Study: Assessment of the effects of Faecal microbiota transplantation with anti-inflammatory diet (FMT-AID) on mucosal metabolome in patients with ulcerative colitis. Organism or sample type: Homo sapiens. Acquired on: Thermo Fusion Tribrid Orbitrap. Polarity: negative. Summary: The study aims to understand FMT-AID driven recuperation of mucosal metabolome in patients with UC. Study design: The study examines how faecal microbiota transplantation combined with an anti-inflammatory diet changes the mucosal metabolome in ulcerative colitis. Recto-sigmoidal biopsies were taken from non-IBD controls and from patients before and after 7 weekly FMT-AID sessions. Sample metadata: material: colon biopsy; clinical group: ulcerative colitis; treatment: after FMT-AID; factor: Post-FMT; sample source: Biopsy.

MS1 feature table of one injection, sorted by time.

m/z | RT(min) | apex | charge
304.0342 | 3.56 | 3.4e4 | -
202.1085 | 3.56 | 2.1e4 | -
218.9824 | 3.56 | 1.7e4 | -
275.8799 | 3.56 | 1.4e4 | -
163.9413 | 3.56 | 1.3e4 | -
425.9970 | 3.56 | 1.1e4 | -
272.0778 | 3.56 | 1.1e4 | -
227.0674 | 3.59 | 1.5e5 | 1
117.9285 | 3.59 | 1.3e5 | -
263.0442 | 3.59 | 8.8e4 | -
286.0505 | 3.59 | 7.7e4 | 1
314.0883 | 3.59 | 7.4e4 | -
290.0632 | 3.59 | 6.7e4 | -
114.9339 | 3.59 | 5.8e4 | -
157.0118 | 3.59 | 4.2e4 | -
304.9141 | 3.59 | 3.5e4 | -
118.9267 | 3.59 | 3.4e4 | -
184.0615 | 3.59 | 2.6e4 | -
265.0413 | 3.59 | 2.4e4 | -
371.9012 | 3.59 | 2.1e4 | -
609.0757 | 3.59 | 1.6e4 | -
251.1038 | 3.59 | 1.4e4 | -
148.9187 | 3.59 | 1.3e4 | -
89.0335 | 3.59 | 1.3e4 | -
160.9391 | 3.59 | 1.2e4 | -
126.0195 | 3.59 | 1.1e4 | -
162.9337 | 3.59 | 1.0e4 | -
104.0207 | 3.62 | 2.1e4 | -
98.0246 | 3.62 | 1.4e4 | -
266.0784 | 3.62 | 1.4e4 | -
288.1204 | 3.62 | 1.2e4 | -
153.0386 | 3.62 | 1.0e4 | -
257.0781 | 3.62 | 1.0e4 | -
193.0354 | 3.65 | 4.4e4 | -
90.9938 | 3.65 | 3.7e4 | -
292.1040 | 3.65 | 3.5e4 | -
146.9611 | 3.65 | 3.3e4 | -
129.9756 | 3.65 | 2.9e4 | -
308.0891 | 3.65 | 2.0e4 | -
310.1046 | 3.65 | 1.8e4 | -
260.9164 | 3.65 | 1.6e4 | -
559.2487 | 3.65 | 1.6e4 | -
220.0228 | 3.65 | 1.4e4 | -
212.9975 | 3.65 | 1.3e4 | -
142.9248 | 3.65 | 1.1e4 | -
190.8883 | 3.65 | 1.1e4 | -
323.0288 | 3.68 | 5.4e4 | -
237.0882 | 3.68 | 5.4e4 | -
238.0722 | 3.68 | 2.1e4 | -
205.9359 | 3.68 | 1.8e4 | -
300.1203 | 3.68 | 1.4e4 | -
233.9469 | 3.68 | 1.3e4 | -
177.0768 | 3.68 | 1.3e4 | -
372.1066 | 3.68 | 1.1e4 | -
440.8891 | 3.68 | 1.1e4 | -
376.1364 | 3.71 | 2.0e4 | -
301.1520 | 3.71 | 1.5e4 | -
238.9969 | 3.71 | 1.2e4 | -
402.1997 | 3.71 | 1.2e4 | -
325.8623 | 3.71 | 9.9e3 | -
367.0104 | 3.71 | 9.7e3 | -
145.0505 | 3.74 | 8.2e4 | -
379.0567 | 3.74 | 3.4e4 | -
191.0561 | 3.74 | 2.3e4 | -
314.0704 | 3.74 | 1.4e4 | -
229.8743 | 3.74 | 1.3e4 | -
451.1208 | 3.77 | 1.2e5 | -
310.0570 | 3.77 | 1.1e5 | 1
260.0236 | 3.77 | 3.8e4 | -
312.1059 | 3.77 | 2.2e4 | -
89.0259 | 3.77 | 1.7e4 | -
419.1323 | 3.77 | 1.3e4 | -
104.9537 | 3.77 | 1.2e4 | -
315.0916 | 3.77 | 1.1e4 | -
588.0754 | 3.77 | 1.0e4 | -
384.0985 | 3.80 | 1.4e5 | 1
266.0896 | 3.80 | 1.3e5 | 1
325.0726 | 3.80 | 1.1e5 | 1
411.0121 | 3.80 | 6.6e4 | -
313.0924 | 3.80 | 5.5e4 | -
153.0192 | 3.80 | 5.5e4 | -
356.1213 | 3.80 | 5.5e4 | -
213.0439 | 3.80 | 5.3e4 | -
90.9941 | 3.80 | 3.7e4 | -
127.0148 | 3.80 | 3.4e4 | -
342.1057 | 3.80 | 3.1e4 | -
380.0827 | 3.80 | 2.2e4 | -
478.9995 | 3.80 | 1.7e4 | -
364.0665 | 3.80 | 1.7e4 | -
129.9362 | 3.80 | 1.6e4 | -
160.0615 | 3.80 | 1.4e4 | -
166.9243 | 3.80 | 1.4e4 | -
332.1466 | 3.80 | 1.3e4 | -
175.0247 | 3.80 | 1.3e4 | -
330.0831 | 3.80 | 1.2e4 | -
101.9407 | 3.80 | 1.2e4 | -
362.0509 | 3.83 | 8.8e4 | 1
548.1039 | 3.83 | 6.8e4 | -
304.1516 | 3.83 | 6.0e4 | 1
180.1142 | 3.83 | 5.0e4 | -
544.2377 | 3.83 | 4.0e4 | -
173.5384 | 3.83 | 3.8e4 | -
317.0996 | 3.83 | 3.1e4 | -
259.1302 | 3.83 | 3.0e4 | -
112.9991 | 3.83 | 2.2e4 | -
201.1245 | 3.86 | 1.1e5 | -
267.0985 | 3.86 | 4.1e4 | -
186.0771 | 3.86 | 3.5e4 | -
544.2560 | 3.86 | 3.3e4 | -
91.0065 | 3.86 | 1.6e4 | -
486.2319 | 3.86 | 1.3e4 | -
453.0758 | 3.86 | 1.1e4 | -
495.1833 | 3.89 | 1.7e5 | 1
403.0485 | 3.89 | 1.0e5 | -
147.0661 | 3.89 | 4.9e4 | -
325.0323 | 3.89 | 3.9e4 | -
465.0190 | 3.89 | 3.4e4 | -
461.9786 | 3.89 | 2.5e4 | -
280.0942 | 3.89 | 2.3e4 | -
479.9838 | 3.89 | 2.1e4 | -
471.0359 | 3.89 | 1.8e4 | -
177.0768 | 3.89 | 1.6e4 | -
345.1781 | 3.89 | 1.3e4 | -
405.1153 | 3.89 | 1.2e4 | -
411.9961 | 3.92 | 1.6e5 | -
397.0315 | 3.92 | 1.5e5 | -
365.0410 | 3.92 | 1.2e5 | -
305.0473 | 3.92 | 1.1e5 | -
267.0820 | 3.92 | 1.0e5 | -
267.1216 | 3.92 | 9.0e4 | -
385.0094 | 3.92 | 8.0e4 | -
313.0791 | 3.92 | 7.4e4 | -
365.0505 | 3.92 | 7.1e4 | -
366.9988 | 3.92 | 5.8e4 | -
571.1312 | 3.92 | 5.1e4 | -
619.1070 | 3.92 | 5.1e4 | -
357.1053 | 3.92 | 4.8e4 | -
588.0656 | 3.92 | 3.4e4 | -
267.0608 | 3.92 | 2.9e4 | -
387.0230 | 3.92 | 2.7e4 | -
343.0897 | 3.92 | 2.6e4 | -
468.1108 | 3.92 | 2.4e4 | -
633.1209 | 3.92 | 2.3e4 | -
420.1161 | 3.92 | 2.2e4 | -
452.1243 | 3.92 | 2.1e4 | -
457.2053 | 3.92 | 2.1e4 | -
598.1503 | 3.92 | 2.1e4 | -
441.0920 | 3.92 | 1.9e4 | -
635.0798 | 3.92 | 1.7e4 | -
349.0553 | 3.92 | 1.7e4 | -
66.7688 | 3.92 | 1.7e4 | -
267.0556 | 3.92 | 1.4e4 | -
410.0006 | 3.92 | 1.2e4 | -
618.1908 | 3.92 | 1.2e4 | -
409.9805 | 3.92 | 9.9e3 | -
818.2470 | 3.95 | 1.3e5 | -
572.1473 | 3.95 | 1.0e5 | 1
135.0310 | 3.95 | 9.4e4 | -
611.1819 | 3.95 | 8.6e4 | -
173.5394 | 3.95 | 5.8e4 | -
283.0818 | 3.95 | 5.1e4 | -
586.1422 | 3.95 | 5.0e4 | -
380.0520 | 3.95 | 3.1e4 | -
476.1412 | 3.95 | 2.8e4 | -
489.2317 | 3.95 | 2.7e4 | -
66.7682 | 3.95 | 2.7e4 | -
428.0883 | 3.95 | 2.1e4 | -
399.0252 | 3.95 | 1.9e4 | -
380.0599 | 3.95 | 1.9e4 | -
150.0420 | 3.95 | 1.8e4 | -
505.1698 | 3.95 | 1.5e4 | -
640.1349 | 3.95 | 1.3e4 | -
266.5955 | 3.95 | 1.3e4 | -
601.3322 | 3.95 | 1.2e4 | -
573.1283 | 3.95 | 1.2e4 | -
355.0888 | 3.95 | 1.1e4 | -
350.0719 | 3.97 | 1.5e5 | 1
414.1268 | 3.97 | 1.3e5 | -
181.0366 | 3.97 | 7.2e4 | -
318.0612 | 3.97 | 5.6e4 | -
345.0802 | 3.97 | 3.9e4 | -
412.0425 | 3.97 | 2.5e4 | -
400.0204 | 3.97 | 2.4e4 | -
282.0752 | 3.97 | 2.2e4 | -
427.0069 | 3.97 | 2.2e4 | -
627.0863 | 3.97 | 2.1e4 | -
326.1360 | 3.97 | 1.4e4 | -
568.3103 | 3.97 | 1.1e4 | -
199.0224 | 4.00 | 1.6e5 | -
421.0980 | 4.00 | 8.6e4 | -
113.0242 | 4.00 | 7.3e4 | -
214.9875 | 4.00 | 6.0e4 | -
221.0045 | 4.00 | 4.6e4 | -
275.9574 | 4.00 | 4.1e4 | -
267.1247 | 4.00 | 3.5e4 | -
230.9603 | 4.00 | 3.0e4 | -
318.1672 | 4.00 | 2.6e4 | -
187.1088 | 4.00 | 2.4e4 | -
436.1089 | 4.00 | 2.3e4 | -
282.9749 | 4.00 | 1.6e4 | -
